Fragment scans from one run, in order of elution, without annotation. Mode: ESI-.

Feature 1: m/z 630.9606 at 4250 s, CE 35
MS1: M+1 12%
281.2176; 754,
331.1105; 612,
381.0907; 339,
430.8619; 332,
485.1240; 396,
499.1928; 401,
555.6077; 999,
570.1400; 355,
573.2444; 821,
608.0698; 787

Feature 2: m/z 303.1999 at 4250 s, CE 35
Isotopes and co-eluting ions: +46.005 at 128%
285.1766; 999,
287.2832; 44

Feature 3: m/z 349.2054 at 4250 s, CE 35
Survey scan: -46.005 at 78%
204.2329; 33,
304.9745; 135,
313.9377; 96,
317.3165; 999,
318.3104; 70,
321.0551; 34,
328.9778; 55,
331.2191; 121

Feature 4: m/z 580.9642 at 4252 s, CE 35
280.9355; 485,
319.0032; 579,
484.2961; 615,
509.5225; 362,
519.4576; 458,
520.6600; 534,
527.0993; 495,
536.3960; 453,
562.5443; 999,
563.4528; 673

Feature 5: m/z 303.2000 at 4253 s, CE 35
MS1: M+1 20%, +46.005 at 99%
285.2468; 999,
287.2058; 31

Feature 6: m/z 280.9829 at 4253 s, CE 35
152.9821; 38,
183.0414; 61,
192.8397; 39,
234.8036; 36,
236.1353; 108,
237.0793; 412,
261.1445; 53,
263.1076; 999,
265.1516; 893,
277.1689; 75

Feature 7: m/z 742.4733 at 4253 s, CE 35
277.1907; 89,
278.3027; 40,
280.0786; 44,
505.3112; 999,
506.4507; 729,
652.4227; 64,
696.1650; 309,
700.2247; 44,
718.8926; 69,
735.0881; 61

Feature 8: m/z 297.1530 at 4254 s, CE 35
169.9262; 106,
183.0201; 999,
184.0067; 893,
197.0819; 196,
225.1311; 89,
233.2325; 169,
253.1686; 491,
261.2584; 126,
279.1708; 827,
281.2469; 263

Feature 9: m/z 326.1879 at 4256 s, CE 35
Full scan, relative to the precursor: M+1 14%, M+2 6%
182.9485; 800,
184.0901; 999,
185.1257; 311,
186.0197; 47,
261.2900; 82,
262.2540; 34,
307.3361; 36,
308.3665; 43

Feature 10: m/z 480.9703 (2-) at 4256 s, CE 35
168.9193; 261,
218.9518; 249,
281.1101; 362,
330.9870; 999,
412.7395; 188,
433.8283; 478,
443.3496; 267,
444.6659; 199,
462.4428; 257,
463.2246; 229

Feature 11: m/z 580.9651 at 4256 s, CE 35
331.0235; 999,
411.3893; 292,
431.0076; 381,
440.1996; 284,
451.1597; 341,
501.2691; 488,
542.0325; 301,
544.2172; 825,
562.3037; 762,
563.0161; 745

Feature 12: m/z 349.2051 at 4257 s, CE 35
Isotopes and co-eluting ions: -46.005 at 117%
225.2469; 199,
269.2780; 45,
300.9753; 42,
304.0294; 66,
305.1227; 272,
313.9693; 90,
317.1949; 999,
330.1588; 126,
331.1361; 307

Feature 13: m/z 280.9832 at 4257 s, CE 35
98.8702; 41,
193.0994; 94,
213.1564; 112,
219.2494; 64,
235.9680; 58,
237.1328; 999,
238.0154; 42,
253.1627; 87,
264.2087; 76,
265.1432; 837

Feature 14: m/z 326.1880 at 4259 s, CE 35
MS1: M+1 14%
182.9527; 727,
183.9882; 999,
185.0908; 240,
185.9953; 71,
261.2709; 84,
282.0753; 32,
307.2509; 65,
308.2534; 54

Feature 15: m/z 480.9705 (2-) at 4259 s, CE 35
169.0472; 526,
281.0736; 914,
313.2845; 177,
331.0441; 999,
433.8409; 196,
434.5067; 221,
436.4068; 199,
437.2491; 207,
462.3577; 554,
463.3602; 469

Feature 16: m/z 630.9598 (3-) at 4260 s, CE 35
281.0040; 675,
331.0028; 814,
341.2131; 369,
431.1293; 359,
503.7058; 348,
584.8323; 628,
585.5722; 330,
586.9155; 333,
594.3337; 521,
612.9184; 999

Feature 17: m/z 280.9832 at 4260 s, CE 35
122.9311; 32,
179.0131; 40,
207.0992; 42,
219.2198; 38,
234.9815; 124,
237.0369; 999,
263.1373; 681,
265.0436; 783

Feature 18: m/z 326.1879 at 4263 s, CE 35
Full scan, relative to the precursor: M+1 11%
182.9285; 743,
184.0596; 999,
185.1066; 398,
186.0076; 48,
261.2890; 105,
262.2753; 58,
282.0043; 61,
307.3174; 47,
308.2388; 72

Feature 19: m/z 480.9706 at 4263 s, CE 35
168.9412; 999,
281.0352; 930,
331.0898; 871,
376.2883; 690,
423.2547; 351,
434.2083; 376,
435.3272; 554,
449.3845; 322,
462.1588; 491,
463.3368; 596

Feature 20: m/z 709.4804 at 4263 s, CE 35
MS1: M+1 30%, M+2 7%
279.3226; 999,
280.3086; 426,
447.2659; 118,
448.4359; 141,
599.5165; 83,
663.9549; 60,
669.8859; 94,
676.4195; 52,
691.0937; 66,
692.9571; 70

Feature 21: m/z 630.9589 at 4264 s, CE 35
280.9474; 584,
338.9933; 541,
430.8926; 525,
585.5634; 999,
586.5121; 523,
593.6354; 323,
594.5092; 383,
611.1542; 321,
612.6312; 495,
613.7041; 929

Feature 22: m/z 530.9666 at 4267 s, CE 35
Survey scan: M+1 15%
269.1108; 849,
280.8991; 881,
330.9174; 999,
349.2424; 487,
381.1605; 844,
434.1784; 480,
477.0899; 390,
495.5901; 511,
508.5070; 467,
512.1257; 635

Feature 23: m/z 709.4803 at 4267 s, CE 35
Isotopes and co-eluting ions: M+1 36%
279.2993; 999,
280.3306; 174,
382.2769; 35,
447.3289; 67,
448.4133; 93,
528.7608; 38,
626.7770; 40,
629.5534; 40,
668.5893; 57,
672.1500; 39

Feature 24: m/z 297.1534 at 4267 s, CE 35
182.9411; 872,
183.9707; 999,
185.1042; 183,
211.7915; 130,
225.1211; 137,
229.2175; 189,
233.2606; 85,
235.2349; 91,
279.2952; 559,
281.3456; 107

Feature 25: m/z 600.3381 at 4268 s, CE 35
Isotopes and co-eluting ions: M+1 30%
185.9755; 89,
187.1773; 101,
261.0069; 91,
402.2767; 98,
430.3330; 709,
431.3575; 999,
478.4775; 140,
553.9444; 135,
557.4057; 153,
582.0991; 186

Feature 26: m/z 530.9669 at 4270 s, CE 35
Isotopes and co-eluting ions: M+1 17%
281.0591; 523,
331.1966; 568,
380.9479; 526,
459.4302; 475,
471.5518; 594,
484.6810; 791,
491.1744; 475,
494.3227; 980,
512.1990; 999,
513.1649; 861

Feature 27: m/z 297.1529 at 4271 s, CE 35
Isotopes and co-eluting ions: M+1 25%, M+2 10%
169.9180; 38,
183.0491; 999,
184.0579; 805,
198.1277; 51,
215.8799; 40,
233.1816; 157,
239.2817; 44,
253.1319; 445,
279.1538; 622,
281.0098; 126

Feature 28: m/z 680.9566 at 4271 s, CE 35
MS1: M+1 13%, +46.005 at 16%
390.2075; 673,
430.9756; 477,
445.2445; 557,
531.1877; 504,
612.7593; 420,
614.9019; 699,
621.4227; 999,
635.6675; 795,
637.1337; 827,
662.6357; 778

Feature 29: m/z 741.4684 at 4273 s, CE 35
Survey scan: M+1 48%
277.2005; 88,
505.3857; 999,
657.0756; 52,
695.2904; 40

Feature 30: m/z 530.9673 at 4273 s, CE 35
281.1888; 698,
331.0385; 821,
381.1836; 815,
434.3126; 517,
484.4310; 974,
487.1215; 999,
512.2883; 571,
513.4341; 377,
515.2506; 412,
528.4566; 389

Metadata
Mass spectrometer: LTQ-FT (Thermo Fisher Scientific)
Run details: a blank or control run
Title: LC-MS analysis of parsley
Accession: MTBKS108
